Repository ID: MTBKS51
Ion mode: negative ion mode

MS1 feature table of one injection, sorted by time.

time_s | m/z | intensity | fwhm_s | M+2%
506 | 173.868 | 1.0e1 | 6 | -
506 | 125.872 | 2.8e1 | 5 | -
506 | 162.980 | 1.2e1 | 7 | -
506 | 119.911 | 3.0e0 | 4 | -
507 | 511.253 | 9.1e0 | 6 | -
507 | 123.906 | 6.7e0 | 4 | -
507 | 157.868 | 5.1e0 | 3 | -
507 | 127.870 | 2.2e1 | 9 | -
507 | 100.934 | 2.2e1 | 14 | -
507 | 136.897 | 1.1e1 | 9 | -
507 | 1150.356 | 2.0e0 | 5 | -
508 | 197.812 | 1.3e1 | 5 | -
509 | 183.019 | 1.1e1 | 10 | -
509 | 209.829 | 4.1e0 | 3 | -
509 | 113.932 | 3.0e0 | 4 | -
509 | 141.871 | 9.1e0 | 10 | -
509 | 1915.934 | 2.0e0 | 6 | -
510 | 168.831 | 7.1e0 | 4 | -
510 | 577.119 | 5.1e0 | 6 | -
510 | 440.825 | 4.1e0 | 4 | -
510 | 143.994 | 3.0e0 | 4 | -
510 | 1935.939 | 2.0e0 | 4 | -
510 | 206.973 | 2.0e1 | 3 | -
510 | 159.866 | 8.1e0 | 6 | -
510 | 118.934 | 6.9e0 | 4 | -
510 | 205.843 | 6.6e0 | 8 | -
511 | 648.132 | 2.0e0 | 3 | -
511 | 125.876 | 2.8e1 | 9 | -
511 | 178.976 | 9.1e0 | 8 | -
512 | 125.933 | 1.7e1 | 2 | -
512 | 134.893 | 1.6e1 | 5 | -
512 | 476.109 | 3.0e0 | 4 | -
512 | 145.932 | 1.5e1 | 11 | -
512 | 161.913 | 6.1e0 | 3 | -
513 | 144.924 | 1.3e1 | 7 | -
513 | 123.906 | 5.1e0 | 4 | -
513 | 152.899 | 5.1e0 | 4 | -
513 | 166.835 | 2.0e0 | 4 | -
514 | 135.901 | 8.1e0 | 4 | -
514 | 128.881 | 3.0e0 | 3 | -
514 | 151.929 | 2.0e0 | 7 | -
514 | 112.989 | 7.7e0 | 4 | -
514 | 677.141 | 4.1e0 | 6 | -
515 | 172.834 | 9.6e0 | 7 | -
515 | 105.937 | 2.0e0 | 4 | -
515 | 819.520 | 2.0e0 | 3 | -
516 | 127.874 | 2.2e1 | 7 | -
516 | 205.836 | 9.3e0 | 7 | -
516 | 142.883 | 3.0e0 | 4 | -
516 | 162.986 | 1.5e1 | 11 | -
516 | 101.934 | 9.8e0 | 8 | -
516 | 814.626 | 2.0e0 | 5 | -
517 | 183.020 | 1.1e1 | 4 | -
517 | 163.854 | 9.1e0 | 5 | -
517 | 576.127 | 5.1e0 | 5 | -
517 | 118.902 | 3.0e0 | 5 | -
517 | 126.883 | 2.0e0 | 7 | -
518 | 170.832 | 1.1e1 | 8 | -
518 | 125.930 | 1.5e1 | 4 | -
518 | 173.868 | 1.3e1 | 5 | -
519 | 160.839 | 8.1e0 | 3 | -
519 | 122.897 | 6.1e0 | 2 | -
520 | 138.870 | 4.1e0 | 4 | -
520 | 165.909 | 2.0e0 | 4 | -
520 | 159.872 | 9.8e0 | 4 | -
521 | 143.991 | 2.0e0 | 6 | -
521 | 206.973 | 1.4e1 | 9 | -
521 | 112.986 | 7.1e0 | 4 | -
522 | 195.813 | 8.1e0 | 3 | -
522 | 162.896 | 4.1e0 | 5 | -
522 | 178.866 | 4.1e0 | 4 | -
522 | 152.901 | 2.0e0 | 3 | -
523 | 103.919 | 1.5e1 | 7 | -
523 | 262.864 | 9.1e0 | 4 | -
523 | 223.889 | 5.1e0 | 5 | -
523 | 551.629 | 2.0e0 | 7 | -
524 | 190.929 | 7.1e0 | 6 | -
524 | 143.991 | 2.0e0 | 6 | -
524 | 100.929 | 1.9e1 | 6 | -
524 | 134.898 | 1.3e1 | 5 | -
524 | 163.856 | 9.1e0 | 5 | -
524 | 122.900 | 8.0e0 | 4 | -
524 | 171.902 | 3.6e0 | 4 | -
524 | 113.927 | 3.0e0 | 3 | -
525 | 103.923 | 1.2e1 | 8 | -
525 | 117.930 | 2.5e1 | 22 | -
525 | 114.940 | 1.0e1 | 4 | -
525 | 772.642 | 2.0e0 | 4 | -
526 | 170.837 | 1.1e1 | 5 | -
526 | 118.995 | 8.5e0 | 3 | -
526 | 153.882 | 4.1e0 | 4 | -
526 | 157.869 | 6.6e0 | 3 | -
527 | 179.847 | 5.1e0 | 6 | -
527 | 118.931 | 8.1e0 | 5 | -
528 | 505.725 | 2.0e0 | 6 | -
528 | 125.874 | 3.4e1 | 11 | -
528 | 205.839 | 8.1e0 | 4 | -
528 | 150.909 | 5.5e0 | 8 | -
528 | 1153.417 | 2.0e0 | 4 | -
529 | 134.890 | 1.7e1 | 8 | -
529 | 197.807 | 1.3e1 | 4 | -
529 | 172.864 | 7.1e0 | 6 | -
529 | 162.887 | 3.0e0 | 4 | -
529 | 133.910 | 3.0e0 | 4 | -
529 | 164.913 | 2.0e0 | 6 | -
529 | 125.930 | 1.7e1 | 7 | -
529 | 429.809 | 7.1e0 | 4 | -
529 | 225.896 | 6.1e0 | 5 | -
529 | 512.219 | 4.1e0 | 5 | -
530 | 135.900 | 1.2e1 | 6 | -
530 | 153.873 | 7.1e0 | 4 | -
530 | 101.933 | 5.7e0 | 4 | -
530 | 971.444 | 3.0e0 | 3 | -
530 | 526.669 | 2.0e0 | 4 | -
530 | 101.937 | 1.2e1 | 4 | -
531 | 155.865 | 5.1e0 | 3 | -
531 | 165.857 | 4.1e0 | 4 | -
531 | 206.970 | 1.3e1 | 5 | -
531 | 162.839 | 1.1e1 | 7 | -
531 | 176.845 | 8.1e0 | 4 | -
532 | 122.895 | 9.1e0 | 7 | -
532 | 118.993 | 7.0e0 | 6 | -
532 | 529.125 | 3.0e0 | 4 | -
532 | 198.877 | 6.1e0 | 4 | -
533 | 102.950 | 2.8e1 | 26 | -
533 | 145.931 | 1.5e1 | 10 | -
533 | 173.875 | 1.3e1 | 7 | -
533 | 218.867 | 1.1e1 | 4 | -
533 | 141.877 | 6.1e0 | 4 | -
533 | 174.832 | 5.1e0 | 3 | -
533 | 958.383 | 3.0e0 | 3 | -
534 | 100.934 | 2.1e1 | 15 | -
534 | 160.845 | 1.5e1 | 5 | -
534 | 141.867 | 1.0e1 | 6 | -
534 | 104.926 | 4.1e0 | 5 | -
534 | 124.889 | 2.0e0 | 3 | -
534 | 343.248 | 3.0e0 | 3 | -
535 | 187.852 | 7.1e0 | 4 | -
535 | 168.840 | 6.1e0 | 8 | -
535 | 164.836 | 5.1e0 | 4 | -
535 | 123.902 | 1.0e1 | 11 | -
535 | 270.864 | 6.5e0 | 5 | -
536 | 189.859 | 8.1e0 | 4 | -
536 | 127.872 | 1.9e1 | 9 | -
536 | 118.927 | 1.0e1 | 5 | -
537 | 217.863 | 1.0e1 | 3 | -
537 | 170.873 | 4.1e0 | 5 | -
537 | 104.931 | 3.0e0 | 4 | -
538 | 556.014 | 2.5e1 | 5 | -
538 | 510.025 | 3.0e1 | 3 | -
538 | 647.019 | 3.0e1 | 5 | -
538 | 162.979 | 1.4e1 | 3 | -
538 | 112.986 | 9.1e0 | 4 | -
538 | 486.099 | 7.8e0 | 6 | -
539 | 510.037 | 3.1e1 | 6 | -
539 | 125.929 | 1.8e1 | 4 | -
539 | 501.147 | 1.3e1 | 4 | -
539 | 136.882 | 1.2e1 | 4 | -
539 | 447.143 | 8.1e0 | 7 | -
539 | 520.059 | 2.1e1 | 3 | -
539 | 870.259 | 8.1e0 | 6 | -
540 | 528.083 | 1.6e1 | 4 | -
540 | 511.081 | 3.3e1 | 6 | -
540 | 547.081 | 6.1e0 | 4 | -
541 | 118.932 | 1.0e1 | 7 | -
541 | 183.023 | 1.0e1 | 4 | -
541 | 825.265 | 7.1e0 | 6 | -
541 | 171.902 | 6.6e0 | 4 | -
542 | 103.923 | 1.3e1 | 3 | -
542 | 473.133 | 8.1e0 | 4 | -
542 | 352.848 | 8.1e0 | 4 | -
543 | 162.986 | 1.0e1 | 5 | -
544 | 174.875 | 9.5e0 | 6 | -
544 | 163.903 | 3.0e0 | 3 | -
544 | 528.108 | 1.1e1 | 3 | -
544 | 218.866 | 1.0e1 | 10 | -
544 | 586.007 | 3.0e0 | 4 | -
545 | 511.105 | 1.3e1 | 3 | -
545 | 236.107 | 3.7e1 | 6 | -
546 | 145.932 | 1.4e1 | 6 | -
546 | 170.835 | 1.0e1 | 9 | -
546 | 135.902 | 8.1e0 | 6 | -
546 | 630.014 | 6.1e0 | 3 | -
547 | 117.929 | 2.4e1 | 19 | -
547 | 293.172 | 2.4e1 | 4 | -
547 | 528.094 | 2.0e1 | 3 | -
547 | 510.027 | 1.7e1 | 12 | -
547 | 520.053 | 1.4e1 | 15 | -
547 | 183.015 | 1.0e1 | 4 | -
547 | 114.940 | 9.5e0 | 5 | -
547 | 512.032 | 1.0e1 | 5 | -
547 | 143.870 | 7.1e0 | 6 | -
547 | 104.922 | 3.0e0 | 5 | -
548 | 206.972 | 1.6e1 | 3 | -
548 | 502.102 | 9.9e0 | 4 | -
548 | 125.875 | 2.8e1 | 7 | -
548 | 100.934 | 2.5e1 | 13 | -
548 | 678.007 | 7.1e0 | 4 | -
548 | 152.906 | 4.1e0 | 6 | -
549 | 221.159 | 2.3e1 | 4 | -
